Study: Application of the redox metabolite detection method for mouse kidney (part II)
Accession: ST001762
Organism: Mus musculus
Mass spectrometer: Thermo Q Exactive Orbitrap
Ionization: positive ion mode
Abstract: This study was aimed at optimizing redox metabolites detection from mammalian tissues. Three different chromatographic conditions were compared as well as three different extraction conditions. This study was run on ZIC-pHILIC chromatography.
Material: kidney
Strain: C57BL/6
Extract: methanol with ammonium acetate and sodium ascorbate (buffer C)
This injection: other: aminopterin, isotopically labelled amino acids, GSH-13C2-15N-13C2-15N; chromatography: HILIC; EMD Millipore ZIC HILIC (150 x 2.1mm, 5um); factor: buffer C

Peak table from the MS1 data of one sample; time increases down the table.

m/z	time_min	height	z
331.057	6.35	1.3e6	-
359.145	6.35	6.9e5	-
161.092	6.35	6.4e5	-
201.030	6.35	4.9e5	-
347.031	6.35	3.7e5	-
152.128	6.35	2.0e5	-
223.012	6.35	2.0e5	-
434.099	6.35	1.8e5	-
354.133	6.35	1.7e5	-
360.201	6.35	1.7e5	-
174.124	6.35	1.4e5	-
128.107	6.35	1.3e5	-
206.127	6.35	1.2e5	-
222.043	6.38	3.0e5	-
273.051	6.38	2.7e5	-
207.080	6.38	1.7e5	-
272.125	6.38	1.6e5	-
374.063	6.38	1.4e5	-
318.191	6.38	1.4e5	-
253.057	6.38	1.4e5	-
172.152	6.38	1.3e5	-
392.287	6.38	1.3e5	-
311.070	6.38	1.2e5	-
209.154	6.38	1.2e5	-
235.913	6.38	9.7e4	-
315.086	6.38	9.5e4	-
170.970	6.38	9.0e4	-
310.126	6.38	8.9e4	-
406.208	6.40	7.2e5	1
129.066	6.40	3.3e5	-
174.112	6.40	2.6e5	-
172.115	6.40	2.1e5	-
288.144	6.40	1.9e5	-
448.290	6.40	1.1e5	-
180.047	6.40	9.7e4	-
289.025	6.40	9.3e4	-
120.055	6.40	9.1e4	-
239.149	6.40	8.1e4	-
144.982	6.43	1.3e6	-
176.128	6.43	7.1e5	-
76.022	6.43	2.0e5	-
786.599	6.43	1.3e5	-
193.143	6.43	1.1e5	-
361.041	6.45	4.7e5	-
114.055	6.45	2.7e5	-
315.166	6.45	2.5e5	-
259.111	6.45	1.6e5	-
119.092	6.45	1.1e5	-
128.071	6.45	9.5e4	-
129.139	6.45	8.4e4	-
208.064	6.45	8.3e4	-
146.980	6.47	6.3e5	-
203.139	6.47	5.5e5	-
316.175	6.47	4.7e5	-
199.063	6.47	3.7e5	-
260.053	6.47	3.6e5	-
158.154	6.47	3.0e5	-
212.104	6.47	2.8e5	-
162.112	6.47	2.7e5	-
232.129	6.47	2.6e5	-
512.159	6.47	2.1e5	-
146.081	6.47	1.8e5	-
517.429	6.47	1.8e5	-
266.074	6.47	1.6e5	-
355.115	6.47	1.3e5	-
321.111	6.47	1.2e5	-
319.136	6.47	1.2e5	-
232.118	6.47	1.1e5	-
97.028	6.47	1.1e5	-
384.116	6.47	1.0e5	-
377.056	6.47	9.9e4	-
179.040	6.47	7.9e4	-
423.197	6.50	1.1e6	-
792.590	6.50	3.8e5	1
228.196	6.50	3.4e5	-
445.179	6.50	3.3e5	-
163.133	6.50	2.2e5	-
355.074	6.50	2.0e5	-
231.170	6.50	1.8e5	-
447.347	6.50	1.6e5	-
130.061	6.50	1.6e5	-
205.082	6.50	1.3e5	-
371.129	6.50	1.2e5	-
761.586	6.50	1.2e5	-
184.108	6.50	1.2e5	-
391.126	6.50	1.2e5	-
297.058	6.50	1.1e5	-
143.081	6.50	9.7e4	-
246.974	6.50	9.4e4	-
810.599	6.50	9.4e4	-
547.069	6.50	9.2e4	-
477.099	6.50	8.8e4	-
201.087	6.52	4.1e5	-
136.043	6.52	3.6e5	-
147.076	6.52	2.9e5	-
240.096	6.52	2.6e5	-
138.098	6.52	1.6e5	-
400.138	6.52	1.6e5	-
365.193	6.52	1.4e5	-
138.064	6.52	1.4e5	-
